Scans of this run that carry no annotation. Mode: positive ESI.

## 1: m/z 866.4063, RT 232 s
#,MZ,rel_int
1,159.0897,129
2,162.0537,184
3,186.0785,127
4,187.1097,201
5,190.0495,131
6,192.0669,142
7,203.1263,197
8,207.0639,290
9,213.1227,149
10,215.1472,140
11,228.1292,131
12,229.1572,357
13,261.1305,150
14,300.1872,134
15,333.1906,414
16,380.1908,132
17,491.2597,249
18,492.2795,142
19,516.2029,126
20,534.2078,135
21,864.4575,167
22,866.4106,999

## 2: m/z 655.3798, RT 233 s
#,MZ,rel_int
1,86.0969,180
2,130.0519,241
3,147.0771,999
4,201.1213,230
5,207.0638,132
6,212.1023,340
7,215.1357,201
8,229.1181,179
9,229.1513,218
10,251.1059,173
11,260.1605,464
12,261.1643,167
13,279.1035,170
14,296.1972,296
15,300.1545,132
16,325.1822,156
17,356.2276,140
18,408.1393,408
19,454.2206,162
20,471.2546,811
21,472.2570,165
22,584.3498,161

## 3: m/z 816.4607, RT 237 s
#,MZ,rel_int
1,203.1375,888
2,207.0624,189
3,215.1400,195
4,217.1154,181
5,243.1327,433
6,313.1523,224
7,356.2143,272
8,357.2186,180
9,456.2883,211
10,464.2886,223
11,469.3010,210
12,553.3334,785
13,554.3361,357
14,598.3356,306
15,715.3843,275
16,715.9012,279
17,754.4590,230
18,772.4351,220
19,812.4642,241
20,813.4785,202
21,814.4505,175
22,816.4583,999

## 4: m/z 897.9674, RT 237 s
#,MZ,rel_int
1,174.0589,109
2,203.1007,87
3,207.0625,76
4,215.1476,77
5,229.1180,228
6,229.1520,999
7,230.1513,235
8,261.1580,72
9,262.1221,86
10,334.0937,72
11,352.0984,81
12,472.2735,70
13,525.2622,70
14,536.3093,76
15,562.3129,72
16,599.8551,79
17,682.3804,84
18,881.4172,76
19,894.4244,90
20,895.4811,100
21,895.9739,89
22,897.9666,188

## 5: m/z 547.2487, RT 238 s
#,MZ,rel_int
1,86.0976,63
2,110.0734,39
3,120.0808,231
4,129.1015,40
5,130.0669,37
6,159.0911,41
7,187.1457,207
8,191.1185,74
9,201.1236,58
10,203.1392,83
11,215.1388,249
12,219.1114,199
13,229.1198,69
14,229.1542,999
15,230.1536,104
16,243.1351,103
17,263.1373,95
18,267.1672,56
19,300.1538,61
20,318.1783,46
21,323.2090,39
22,328.2216,46

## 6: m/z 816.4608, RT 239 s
#,MZ,rel_int
1,203.1394,790
2,207.0643,134
3,215.1402,197
4,243.1302,344
5,323.2021,140
6,336.1106,116
7,351.2030,131
8,356.2177,374
9,456.2798,200
10,464.2913,184
11,469.2978,141
12,521.1539,143
13,553.3342,999
14,554.3434,347
15,598.3496,144
16,715.3809,166
17,715.9008,293
18,754.4549,277
19,755.4348,146
20,771.9193,127
21,812.4617,160
22,816.4549,628

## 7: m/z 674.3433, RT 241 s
#,MZ,rel_int
1,145.0952,51
2,173.0931,58
3,177.0517,42
4,187.1024,56
5,187.1440,68
6,201.1207,54
7,202.1320,40
8,211.1437,43
9,215.1379,999
10,216.1449,129
11,227.1717,43
12,229.1167,45
13,229.1541,89
14,231.0956,39
15,244.1301,43
16,263.1348,39
17,371.2265,61
18,462.2582,44
19,463.2542,95
20,480.2798,59
21,544.3060,43
22,674.3453,102

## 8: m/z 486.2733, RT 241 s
#,MZ,rel_int
1,86.0980,594
2,110.0714,397
3,120.0864,267
4,129.1034,564
5,136.0764,811
6,157.0976,233
7,175.1172,376
8,199.1808,893
9,200.1379,299
10,215.1381,701
11,226.1187,370
12,228.1379,244
13,229.1542,999
14,233.1650,408
15,242.1508,250
16,243.1322,872
17,244.1063,278
18,245.1890,452
19,345.2227,530
20,372.1987,245
21,458.3055,451
22,484.3034,951

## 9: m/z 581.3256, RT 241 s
#,MZ,rel_int
1,116.0729,102
2,129.1004,87
3,132.1015,80
4,136.0758,294
5,166.0500,79
6,181.0993,109
7,185.1290,102
8,185.1642,567
9,186.1608,162
10,187.1116,146
11,207.0644,171
12,213.1225,98
13,213.1588,999
14,214.1566,225
15,229.1529,124
16,235.1440,157
17,263.1363,234
18,284.1367,84
19,312.2226,289
20,313.2240,123
21,340.1965,77
22,344.1791,93

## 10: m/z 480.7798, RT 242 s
#,MZ,rel_int
1,116.0720,111
2,120.0837,296
3,129.1049,179
4,132.1018,146
5,156.0778,109
6,159.0790,112
7,159.1127,999
8,175.1198,247
9,187.0764,127
10,187.1046,381
11,187.1418,118
12,201.1220,157
13,211.1432,129
14,215.1377,434
15,219.1260,128
16,243.1368,135
17,244.1354,111
18,249.1633,109
19,316.1516,243
20,402.2116,141
21,419.2380,497
22,420.2416,141

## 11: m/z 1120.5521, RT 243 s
#,MZ,rel_int
1,204.0875,27
2,251.0999,27
3,380.1461,69
4,398.1688,96
5,493.2272,29
6,494.2387,27
7,497.2308,98
8,498.2423,54
9,610.3256,29
10,611.3173,31
11,628.3326,890
12,629.3327,359
13,630.3273,43
14,705.3127,28
15,741.4168,90
16,742.4166,54
17,870.4720,47
18,890.3893,121
19,891.4001,46
20,989.4669,165
21,990.4551,103
22,1120.5554,999

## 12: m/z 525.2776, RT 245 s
#,MZ,rel_int
1,86.0979,382
2,106.0507,222
3,120.0810,830
4,121.0833,150
5,129.1012,361
6,136.0747,498
7,147.1125,204
8,175.1163,195
9,177.1019,282
10,187.1072,999
11,201.1183,299
12,205.0947,140
13,215.1364,209
14,217.1313,500
15,229.1210,172
16,229.1560,217
17,242.1505,130
18,243.1337,246
19,262.1215,146
20,277.1179,150
21,283.1435,133
22,288.2003,558

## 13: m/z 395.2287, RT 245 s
#,MZ,rel_int
1,86.0980,239
2,120.0809,999
3,121.0838,171
4,129.1018,175
5,143.1178,700
6,157.1001,166
7,167.0809,464
8,171.1109,473
9,173.1294,195
10,175.1122,264
11,185.0926,660
12,201.1237,188
13,217.1308,134
14,245.1261,362
15,246.1276,129
16,270.1793,218
17,280.1640,352
18,298.1733,163
19,314.1487,403
20,318.1825,135
21,332.1614,237
22,369.2102,160

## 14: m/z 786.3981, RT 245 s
#,MZ,rel_int
1,187.1076,34
2,229.1546,66
3,280.1616,60
4,298.1765,73
5,318.1864,40
6,391.1903,41
7,397.2439,110
8,415.2308,48
9,472.2768,999
10,473.2784,156
11,484.2505,43
12,502.2661,47
13,587.3577,75
14,597.3380,331
15,598.3475,58
16,615.3511,455
17,616.3552,109
18,619.3441,325
19,620.3477,50
20,628.3409,51
21,714.4250,352
22,715.4156,108

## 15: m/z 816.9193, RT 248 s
#,MZ,rel_int
1,177.0508,125
2,189.0654,92
3,215.1431,122
4,229.1497,94
5,244.1643,300
6,245.1656,112
7,303.1129,117
8,386.1473,184
9,404.1566,348
10,470.2589,999
11,471.2675,261
12,486.2715,159
13,489.2442,254
14,499.2315,387
15,500.2296,131
16,517.2379,642
17,569.3221,181
18,599.2800,108
19,616.3153,394
20,617.3066,96
21,797.4451,89
22,816.9167,153

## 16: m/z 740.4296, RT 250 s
#,MZ,rel_int
1,136.0740,225
2,189.1230,676
3,200.0992,275
4,201.1210,250
5,212.1032,282
6,296.1957,397
7,299.1697,260
8,300.1503,237
9,314.1744,208
10,314.2030,210
11,317.1774,781
12,325.1827,229
13,385.2442,320
14,453.2469,505
15,513.2984,252
16,524.2858,230
17,566.3250,235
18,641.3619,999
19,642.3694,266
20,681.8950,248
21,726.4115,697
22,727.4131,215

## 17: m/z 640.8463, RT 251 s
#,MZ,rel_int
1,86.0969,179
2,120.0821,178
3,129.0984,182
4,159.0871,128
5,161.0934,107
6,183.1477,86
7,199.1790,90
8,201.1194,143
9,207.1101,999
10,208.1135,145
11,213.0843,113
12,214.1517,92
13,215.1373,267
14,229.1549,194
15,233.1577,87
16,235.1058,651
17,243.1351,125
18,244.1260,205
19,244.1636,648
20,263.1369,178
21,315.1547,98
22,364.1474,584

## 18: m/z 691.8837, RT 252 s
#,MZ,rel_int
1,86.0972,319
2,132.1047,177
3,143.1166,276
4,171.1057,167
5,187.1063,172
6,189.1228,999
7,215.1353,220
8,228.1293,199
9,229.1524,183
10,235.1093,167
11,244.0888,176
12,258.0974,246
13,302.2047,654
14,431.2462,158
15,527.2897,259
16,541.2881,520
17,541.7837,211
18,545.2930,211
19,598.3156,168
20,626.3441,183
21,683.3870,194
22,691.8864,349

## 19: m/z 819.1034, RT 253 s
#,MZ,rel_int
1,175.1159,117
2,187.1061,138
3,190.0458,98
4,208.0615,168
5,215.1375,175
6,229.1556,140
7,237.1192,213
8,258.1404,105
9,265.1161,158
10,380.1422,165
11,437.1620,394
12,508.1770,110
13,508.2363,547
14,509.2440,159
15,518.2188,615
16,519.2314,210
17,536.2327,999
18,537.2303,350
19,633.2858,115
20,732.3443,126
21,733.3430,98
22,817.2964,97

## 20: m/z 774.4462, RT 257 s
#,MZ,rel_int
1,126.0225,114
2,201.0846,31
3,215.1381,27
4,229.1460,46
5,337.2497,58
6,355.2669,35
7,462.2612,272
8,463.2736,90
9,465.2720,29
10,480.2768,999
11,481.2800,372
12,482.2859,111
13,483.2780,31
14,498.2870,305
15,499.3016,54
16,500.2944,38
17,516.2939,114
18,517.2930,29
19,518.2958,52
20,546.2972,101
21,547.2889,64
22,774.4354,52

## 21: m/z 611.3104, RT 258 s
#,MZ,rel_int
1,86.0947,109
2,120.0768,116
3,129.1056,127
4,136.0743,303
5,147.1122,100
6,173.1292,999
7,174.1298,90
8,186.1630,65
9,187.1064,69
10,199.1798,84
11,201.1241,418
12,202.1323,61
13,213.1308,68
14,215.1425,140
15,229.1537,84
16,240.1253,70
17,294.1812,60
18,314.1692,77
19,337.2545,92
20,397.2841,62
21,480.2775,87
22,498.2888,74

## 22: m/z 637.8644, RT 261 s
#,MZ,rel_int
1,86.0967,47
2,136.0785,49
3,171.1482,87
4,199.1457,120
5,199.1789,618
6,200.1812,54
7,213.1594,62
8,227.1735,999
9,228.1784,130
10,263.1367,63
11,312.2231,51
12,326.2409,516
13,327.2393,78
14,344.1793,51
15,397.3148,42
16,425.3086,227
17,426.3216,49
18,462.2590,50
19,489.3029,56
20,560.3684,51
21,588.3721,87
22,589.3741,53

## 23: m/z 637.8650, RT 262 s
#,MZ,rel_int
1,136.0744,51
2,171.1487,76
3,199.1444,138
4,199.1791,460
5,200.1820,57
6,213.1581,72
7,227.1735,999
8,228.1772,119
9,281.2189,45
10,312.2250,71
11,326.2410,612
12,327.2437,141
13,344.1781,49
14,362.2068,51
15,397.3148,65
16,425.3082,214
17,425.7124,35
18,426.3130,55
19,475.2890,37
20,489.3017,59
21,588.3718,81
22,637.8662,36

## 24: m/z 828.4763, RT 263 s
#,MZ,rel_int
1,199.1813,221
2,227.1720,280
3,229.1530,999
4,243.1308,403
5,283.1391,230
6,286.1694,304
7,311.1374,532
8,312.1429,347
9,355.2317,245
10,356.2148,392
11,357.1753,360
12,385.2447,280
13,400.2140,270
14,428.2109,967
15,442.1745,582
16,462.2690,365
17,513.3000,547
18,541.2934,986
19,542.3046,458
20,598.3371,337
21,654.3843,447
22,828.4762,647

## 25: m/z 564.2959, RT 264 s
#,MZ,rel_int
1,110.0715,101
2,120.0810,573
3,136.0746,325
4,159.0931,217
5,173.0907,90
6,178.0543,91
7,183.1470,135
8,185.1621,103
9,187.1039,185
10,199.1809,112
11,201.1218,155
12,211.1397,151
13,219.1477,999
14,233.1269,103
15,247.1433,393
16,249.1549,167
17,263.1431,131
18,271.1577,94
19,277.1548,131
20,357.1738,92
21,359.6909,108
22,393.2205,91

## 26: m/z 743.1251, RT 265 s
#,MZ,rel_int
1,86.0972,29
2,104.0522,38
3,136.0755,283
4,175.1152,34
5,177.0539,34
6,185.0926,35
7,187.1057,264
8,201.1212,45
9,203.1018,999
10,204.1074,64
11,207.0618,29
12,215.1345,43
13,314.6732,206
14,315.1736,69
15,316.1780,31
16,361.1786,80
17,396.2039,31
18,531.2864,79
19,603.3547,31
20,628.3384,407
21,629.3373,170
22,740.3920,26

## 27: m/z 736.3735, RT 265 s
#,MZ,rel_int
1,136.0755,936
2,177.0524,121
3,187.1039,99
4,201.1218,150
5,203.0868,94
6,207.0601,94
7,215.1098,108
8,223.1039,129
9,229.1551,114
10,281.1242,129
11,299.1405,102
12,314.6774,108
13,315.1578,126
14,360.1961,150
15,396.2036,98
16,476.2567,99
17,511.2244,95
18,518.2277,124
19,532.2943,106
20,628.3406,999
21,629.3411,296
22,734.3530,114

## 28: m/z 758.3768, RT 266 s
#,MZ,rel_int
1,86.0980,52
2,120.0787,53
3,129.0990,59
4,169.0938,67
5,177.0501,52
6,185.0954,49
7,187.1051,80
8,201.1222,51
9,203.1007,999
10,204.1047,155
11,205.1020,48
12,207.0615,43
13,215.1015,52
14,215.1394,45
15,229.1507,44
16,233.1478,66
17,245.1302,52
18,316.1861,104
19,369.1273,43
20,722.3712,59
21,756.4306,69
22,758.3801,143

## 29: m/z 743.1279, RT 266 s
#,MZ,rel_int
1,86.0980,26
2,104.0535,29
3,136.0753,125
4,137.0807,20
5,187.1066,138
6,188.1100,25
7,203.1012,999
8,204.1049,47
9,314.6735,128
10,315.1770,35
11,316.1844,68
12,396.2061,30
13,531.2830,21
14,580.2672,38
15,628.3380,276
16,629.3389,74

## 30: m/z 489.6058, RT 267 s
#,MZ,rel_int
1,104.0524,84
2,120.0821,134
3,127.0848,94
4,129.1018,77
5,136.0754,156
6,145.0976,214
7,159.0893,126
8,173.0944,289
9,173.1282,999
10,175.0872,85
11,175.1145,143
12,187.1409,72
13,199.0694,73
14,201.1222,370
15,213.1640,83
16,233.1679,114
17,244.1665,76
18,247.0719,256
19,273.1397,88
20,293.2130,91
21,419.1569,111
22,487.3339,143

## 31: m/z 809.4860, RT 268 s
#,MZ,rel_int
1,200.1020,602
2,203.0991,101
3,207.0623,131
4,214.1208,177
5,244.1658,548
6,257.1227,139
7,314.1433,183
8,325.1464,131
9,327.2002,172
10,357.2478,277
11,385.2140,167
12,396.1805,172
13,398.2382,219
14,413.2115,871
15,414.2142,226
16,438.2344,137
17,498.3042,354
18,499.2984,139
19,509.2771,233
20,526.2941,999
21,527.2919,217
22,809.4868,550

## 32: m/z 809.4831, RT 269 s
#,MZ,rel_int
1,183.0723,146
2,200.0994,459
3,207.0640,207
4,214.1176,159
5,215.1366,128
6,244.1624,696
7,245.1700,117
8,297.1178,112
9,314.1418,225
10,327.2012,200
11,357.2509,213
12,385.2140,235
13,396.1798,135
14,398.2369,379
15,413.2097,661
16,414.2134,128
17,438.2300,182
18,498.2967,245
19,509.2620,116
20,526.2957,999
21,527.2922,208
22,809.4819,447

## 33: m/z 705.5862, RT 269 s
#,MZ,rel_int
1,102.0559,123
2,104.0511,100
3,120.0778,288
4,129.0994,113
5,141.0654,281
6,159.0762,763
7,177.0537,82
8,187.0696,999
9,217.0780,96
10,217.1491,131
11,226.1490,91
12,227.1645,94
13,229.1262,87
14,231.0500,84
15,247.0699,174
16,318.1044,126
17,330.1050,96
18,331.1663,146
19,348.1149,119
20,434.1369,90
21,604.2691,84
22,644.3446,105

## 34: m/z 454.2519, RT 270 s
#,MZ,rel_int
1,86.0945,30
2,104.0534,26
3,110.0561,30
4,110.0721,37
5,115.0877,28
6,120.0804,126
7,121.0820,31
8,129.0995,45
9,136.0709,36
10,145.0285,156
11,156.0748,26
12,173.1251,37
13,175.1142,75
14,177.0532,999
15,178.0551,74
16,183.1428,29
17,201.1185,30
18,233.1601,58
19,247.1022,28
20,279.1687,212
21,280.1659,40
22,437.2109,60

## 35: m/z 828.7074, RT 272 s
#,MZ,rel_int
1,136.0742,46
2,159.0907,48
3,183.0748,25
4,201.0828,70
5,226.1131,25
6,229.1519,999
7,230.1552,143
8,244.1288,22
9,251.0991,26
10,254.1104,89
11,272.1219,88
12,274.1019,117
13,364.1808,39
14,387.1472,142
15,388.1549,38
16,392.2163,64
17,545.2260,25
18,573.2277,61
19,574.2260,33
20,630.2447,67
21,631.2502,23
22,793.3030,25

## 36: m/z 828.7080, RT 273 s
#,MZ,rel_int
1,129.1021,30
2,136.0770,25
3,159.0924,42
4,201.0860,63
5,226.1158,27
6,229.1519,999
7,230.1552,159
8,231.1553,25
9,251.0998,54
10,254.1109,71
11,272.1198,77
12,274.0997,123
13,369.1400,27
14,387.1479,142
15,388.1512,34
16,392.2164,55
17,462.2622,61
18,463.2646,25
19,545.2348,31
20,573.2245,79
21,630.2606,47
22,673.3823,25

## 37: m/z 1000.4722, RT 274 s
#,MZ,rel_int
1,229.1517,999
2,230.1556,125
3,337.2461,98
4,392.2182,155
5,393.2201,28
6,420.2092,23
7,462.2641,902
8,463.2689,237
9,464.2679,107
10,465.2695,29
11,480.2737,603
12,481.2743,182
13,482.2749,66
14,483.2824,35
15,489.3061,62
16,498.2856,408
17,499.2829,125
18,500.2843,43
19,516.2911,202
20,517.2845,24
21,518.2990,34
22,630.2441,32

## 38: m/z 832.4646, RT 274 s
#,MZ,rel_int
1,159.0917,55
2,201.0828,49
3,229.1518,999
4,230.1556,175
5,251.1008,168
6,254.1097,99
7,272.1199,106
8,274.1020,132
9,310.2111,71
10,364.1883,188
11,387.1511,114
12,388.1475,45
13,392.2148,62
14,462.2607,183
15,463.2701,44
16,480.2742,75
17,498.2852,47
18,560.3000,75
19,573.2249,66
20,630.2485,50
21,650.8694,62
22,673.3885,117

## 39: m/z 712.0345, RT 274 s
#,MZ,rel_int
1,120.0819,148
2,129.1006,118
3,145.0960,76
4,173.0902,90
5,185.1640,999
6,213.1600,599
7,214.1175,476
8,214.1611,81
9,215.1346,75
10,221.1185,68
11,227.1428,79
12,263.1342,97
13,299.2151,78
14,314.1985,130
15,327.2013,190
16,337.2489,145
17,385.2407,71
18,462.2593,377
19,463.2656,131
20,480.2842,133
21,481.2678,90
22,498.2819,101

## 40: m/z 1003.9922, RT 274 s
#,MZ,rel_int
1,229.1523,947
2,230.1566,124
3,337.2491,87
4,374.2381,76
5,392.2184,103
6,462.2621,999
7,463.2675,354
8,464.2652,126
9,480.2784,486
10,481.2738,134
11,482.2747,87
12,489.3041,793
13,490.3020,168
14,491.3032,53
15,498.2841,431
16,499.2858,143
17,511.2764,62
18,516.2927,245
19,517.3018,47
20,538.2698,78
21,1002.1184,43
22,1003.9999,43

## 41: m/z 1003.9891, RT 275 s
#,MZ,rel_int
1,229.1530,728
2,337.2473,88
3,374.2435,94
4,392.2111,82
5,442.2722,83
6,462.2596,665
7,463.2669,305
8,464.2654,111
9,480.2740,471
10,481.2722,183
11,482.2714,117
12,489.3008,999
13,490.2431,79
14,490.3065,300
15,498.2826,339
16,499.2859,145
17,511.2798,92
18,516.2927,196
19,517.3052,75
20,533.3123,110
21,538.2772,75
22,1003.9834,139

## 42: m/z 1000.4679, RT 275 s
#,MZ,rel_int
1,207.0612,60
2,229.1515,999
3,336.0976,70
4,337.2514,72
5,338.2456,59
6,374.2351,82
7,392.2156,158
8,442.2661,67
9,460.2896,62
10,462.2635,952
11,463.2656,305
12,464.2612,104
13,480.2728,523
14,481.2785,186
15,482.2737,124
16,489.3030,464
17,490.2982,150
18,498.2858,402
19,499.2897,103
20,500.2968,130
21,516.2841,204
22,538.2703,135

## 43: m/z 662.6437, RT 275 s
#,MZ,rel_int
1,86.0978,135
2,119.0835,143
3,177.0466,88
4,189.0856,72
5,195.0715,275
6,202.1155,185
7,212.1085,187
8,230.1103,999
9,231.1150,218
10,234.1476,84
11,263.1375,105
12,322.0943,161
13,337.2548,80
14,371.2479,74
15,407.1755,102
16,435.1680,310
17,436.1698,97
18,462.2639,143
19,463.2680,123
20,518.2656,77
21,548.2426,129
22,572.2255,72

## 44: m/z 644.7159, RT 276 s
#,MZ,rel_int
1,86.0953,330
2,173.1240,318
3,201.1190,388
4,212.0972,566
5,213.0989,168
6,215.1335,201
7,242.1423,161
8,244.1602,999
9,296.1898,307
10,314.1980,137
11,325.1797,434
12,357.2399,189
13,385.2399,201
14,470.3144,162
15,498.2933,125
16,546.8275,176
17,554.2324,161
18,569.3915,129
19,609.3146,130
20,627.3297,135
21,640.4232,209
22,641.4330,153

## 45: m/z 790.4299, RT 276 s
#,MZ,rel_int
1,120.0804,117
2,173.1238,90
3,204.0916,90
4,208.0653,65
5,215.1296,146
6,216.1477,71
7,283.1301,71
8,288.1280,124
9,293.1974,70
10,313.2210,72
11,337.2495,66
12,462.2550,999
13,463.2664,186
14,464.2455,71
15,480.2719,204
16,498.2802,195
17,516.2915,69
18,538.2798,109
19,593.2899,87
20,618.3174,66
21,619.0115,136
22,788.3699,159

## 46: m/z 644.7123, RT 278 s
#,MZ,rel_int
1,86.0945,192
2,147.1098,144
3,173.1242,124
4,201.1184,363
5,212.0966,615
6,214.1125,128
7,215.1306,219
8,244.1579,999
9,296.1860,253
10,313.1740,128
11,314.1960,201
12,325.1770,231
13,357.2379,283
14,385.2336,270
15,453.2330,140
16,470.3203,195
17,513.2886,214
18,546.8266,357
19,547.3306,206
20,627.3254,157
21,640.4225,444
22,641.4280,133

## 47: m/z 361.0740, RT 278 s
#,MZ,rel_int
1,84.0467,28
2,105.0284,24
3,105.0649,26
4,119.0850,22
5,130.0630,34
6,151.9990,24
7,157.1256,26
8,167.0667,48
9,171.1140,43
10,177.0506,36
11,179.1080,23
12,182.0540,127
13,183.0556,43
14,187.0684,27
15,194.0535,66
16,195.0649,24
17,212.9803,23
18,228.0062,35
19,228.0408,999
20,229.0433,138
21,230.0404,41
22,270.2345,30

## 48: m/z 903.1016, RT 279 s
#,MZ,rel_int
1,187.1010,29
2,207.0605,49
3,215.1261,32
4,229.1488,999
5,230.1489,145
6,272.0447,39
7,272.0742,46
8,290.0862,28
9,326.1686,27
10,326.2218,35
11,343.1848,186
12,344.1914,48
13,385.1570,61
14,403.1693,99
15,414.2239,110
16,415.2263,31
17,542.2836,75
18,614.2656,38
19,655.3602,57
20,689.2739,29
21,901.3430,124
22,901.4514,31

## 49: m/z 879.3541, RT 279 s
#,MZ,rel_int
1,177.0488,999
2,178.0524,58
3,187.1016,28
4,207.0619,26
5,229.1492,42
6,248.1234,30
7,265.1432,28
8,323.0789,174
9,324.0861,31
10,335.2097,24
11,341.0999,25
12,411.1770,108
13,439.1703,438
14,440.1723,95
15,471.2009,26
16,587.2156,89
17,588.2177,69
18,615.1384,28
19,615.2181,351
20,616.2120,147
21,617.2188,58
22,703.3007,36

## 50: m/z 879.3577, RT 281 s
#,MZ,rel_int
1,120.0795,114
2,157.0934,85
3,177.0492,999
4,178.0481,148
5,185.1556,101
6,187.1065,107
7,203.0957,148
8,211.1437,97
9,215.1326,88
10,229.1488,176
11,230.1033,98
12,248.1275,149
13,260.0955,99
14,323.0744,102
15,341.1090,117
16,411.1652,93
17,439.1758,392
18,465.1595,105
19,471.2101,95
20,615.2118,334
21,616.2219,226
22,678.3703,84

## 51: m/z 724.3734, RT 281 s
#,MZ,rel_int
1,120.0784,270
2,159.0900,118
3,177.0507,114
4,228.1256,85
5,229.1412,74
6,243.1271,75
7,263.1328,74
8,267.1414,376
9,295.1355,999
10,296.1349,196
11,299.1679,86
12,300.1631,157
13,357.2428,137
14,371.1988,91
15,408.2144,430
16,409.2183,234
17,426.1908,103
18,566.3056,101
19,594.2919,119
20,595.2974,81
21,665.3295,150
22,666.3393,120

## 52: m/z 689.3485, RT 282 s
#,MZ,rel_int
1,120.0783,165
2,159.1097,750
3,186.1169,118
4,187.1034,999
5,188.1080,113
6,203.0987,225
7,215.1320,88
8,218.1425,124
9,227.0897,81
10,229.1486,281
11,246.1245,79
12,298.1306,110
13,300.1602,89
14,316.1419,577
15,317.1465,86
16,365.2019,107
17,413.2008,85
18,532.2803,149
19,535.3234,80
20,542.2364,97
21,632.3583,448
22,633.3712,283

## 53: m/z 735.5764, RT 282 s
#,MZ,rel_int
1,102.0717,77
2,130.0623,204
3,136.0731,166
4,159.0874,156
5,173.1227,999
6,174.1254,75
7,201.1176,658
8,208.0636,77
9,212.0609,82
10,213.1205,106
11,215.1388,80
12,229.1472,80
13,244.1188,114
14,277.1453,93
15,310.2050,75
16,358.1289,93
17,416.2550,87
18,429.1695,97
19,462.2671,113
20,618.3294,77
21,732.3707,104
22,735.5714,77

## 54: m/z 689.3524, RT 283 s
#,MZ,rel_int
1,120.0780,110
2,129.0976,114
3,147.1039,88
4,159.1102,821
5,160.1128,110
6,173.1258,112
7,187.1053,999
8,188.1065,227
9,217.1301,132
10,229.1506,170
11,245.1241,190
12,288.1517,71
13,316.1428,430
14,365.2044,77
15,431.1929,104
16,444.1652,74
17,514.2301,85
18,531.7746,138
19,532.2916,161
20,542.2161,115
21,632.3657,530
22,633.3699,137

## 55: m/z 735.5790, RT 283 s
#,MZ,rel_int
1,86.0951,102
2,120.0797,62
3,130.0612,80
4,159.0880,369
5,173.1243,999
6,187.1024,65
7,187.1425,72
8,201.0878,96
9,201.1213,342
10,202.1228,68
11,207.0611,104
12,215.1332,146
13,229.1529,131
14,235.1028,60
15,245.1210,58
16,263.1301,140
17,316.1560,58
18,358.1245,72
19,360.1975,72
20,426.1874,61
21,732.3170,67
22,733.3427,77

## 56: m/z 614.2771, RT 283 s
#,MZ,rel_int
1,86.0935,38
2,118.0876,34
3,120.0781,96
4,147.0422,98
5,177.0501,80
6,204.0966,121
7,205.0952,50
8,215.1351,34
9,245.0705,53
10,275.1691,212
11,276.1688,38
12,318.1738,48
13,438.2282,137
14,439.2270,42
15,450.2292,397
16,451.2340,133
17,452.2073,39
18,468.2401,999
19,469.2451,279
20,470.2408,51
21,612.3229,39
22,614.2775,122

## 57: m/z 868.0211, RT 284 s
#,MZ,rel_int
1,186.0833,72
2,187.1049,78
3,203.0968,999
4,204.1020,78
5,207.0617,141
6,217.1121,80
7,226.1179,69
8,229.1148,75
9,290.1481,106
10,302.1597,78
11,333.1636,64
12,380.0560,67
13,382.0931,71
14,401.2032,66
15,439.2429,92
16,441.2115,64
17,462.2507,213
18,482.2079,67
19,524.2255,109
20,584.3220,68
21,678.3748,67
22,866.4448,119

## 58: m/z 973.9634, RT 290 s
#,MZ,rel_int
1,86.0972,91
2,173.0912,102
3,215.1385,104
4,217.1348,101
5,235.1169,141
6,245.1341,235
7,245.1873,999
8,246.1891,98
9,336.1076,113
10,376.1722,106
11,376.2275,888
12,377.2249,151
13,482.2685,118
14,605.3422,112
15,785.8548,211
16,795.3939,92
17,805.7303,89
18,833.4423,96
19,851.3694,98
20,851.8691,119
21,907.9295,106
22,973.9625,150

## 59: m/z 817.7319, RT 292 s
#,MZ,rel_int
1,136.0761,104
2,159.0962,103
3,173.1287,515
4,201.1225,508
5,202.1250,120
6,203.0942,103
7,203.1342,105
8,207.0649,119
9,215.1352,198
10,229.1561,125
11,260.1058,101
12,263.1374,132
13,279.1002,118
14,316.1520,999
15,317.1549,276
16,434.2026,107
17,451.2206,282
18,465.1800,125
19,479.2155,230
20,566.2264,91
21,638.3106,99
22,665.2975,232

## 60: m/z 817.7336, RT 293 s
#,MZ,rel_int
1,136.0768,100
2,159.0932,96
3,173.1282,999
4,174.1319,88
5,201.1241,649
6,202.1268,86
7,207.0632,52
8,251.1039,104
9,279.0945,65
10,316.1491,973
11,317.1534,159
12,417.1392,55
13,451.2144,171
14,452.2201,52
15,479.2188,300
16,480.2192,83
17,637.2924,82
18,648.2888,46
19,665.2986,128
20,666.3044,85
21,688.3616,53
22,817.7269,52

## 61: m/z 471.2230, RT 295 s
#,MZ,rel_int
1,110.0723,544
2,111.0514,87
3,113.0269,91
4,120.0826,223
5,123.0212,102
6,123.0460,999
7,128.0755,131
8,132.0809,92
9,147.0456,543
10,148.0467,116
11,149.0653,105
12,159.0859,127
13,163.0778,205
14,170.0595,95
15,177.0908,122
16,245.0429,86
17,249.1589,99
18,249.1854,131
19,250.1846,97
20,277.1802,715
21,278.1832,226
22,343.1965,103

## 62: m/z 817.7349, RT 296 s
#,MZ,rel_int
1,136.0762,67
2,159.0922,88
3,173.1289,943
4,174.1336,71
5,201.1236,687
6,202.1271,117
7,251.1035,69
8,316.1505,999
9,317.1526,187
10,350.1534,55
11,451.2166,249
12,452.2267,60
13,479.2134,377
14,480.2165,134
15,637.2963,131
16,665.2946,224
17,666.2979,86
18,687.8588,103
19,761.3997,87
20,761.8895,82
21,766.3500,56
22,817.7346,362

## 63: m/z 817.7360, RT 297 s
#,MZ,rel_int
1,136.0757,60
2,159.0931,60
3,173.1295,893
4,174.1321,117
5,201.1240,805
6,202.1277,71
7,251.1025,81
8,316.1500,999
9,317.1532,187
10,451.2197,310
11,452.2220,58
12,479.2140,349
13,637.2968,126
14,647.2855,59
15,665.2958,203
16,666.3000,67
17,687.8585,62
18,688.3621,61
19,761.3892,63
20,761.8949,60
21,766.3436,86
22,817.7361,197

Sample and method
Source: Mus musculus
MS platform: maXis
Preparation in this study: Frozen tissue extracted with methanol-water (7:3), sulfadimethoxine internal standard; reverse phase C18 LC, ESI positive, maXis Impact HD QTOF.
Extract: methanol-water (7:3)
Background: antibiotic treated (ampicillin, vancomycin, neomycin, metronidazole)
Health: healthy
Treatment: gavage of Taurocholic acid
Material: caecum
Method: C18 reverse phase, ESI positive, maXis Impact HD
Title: Antibiotic Mice All Tissue
Accession: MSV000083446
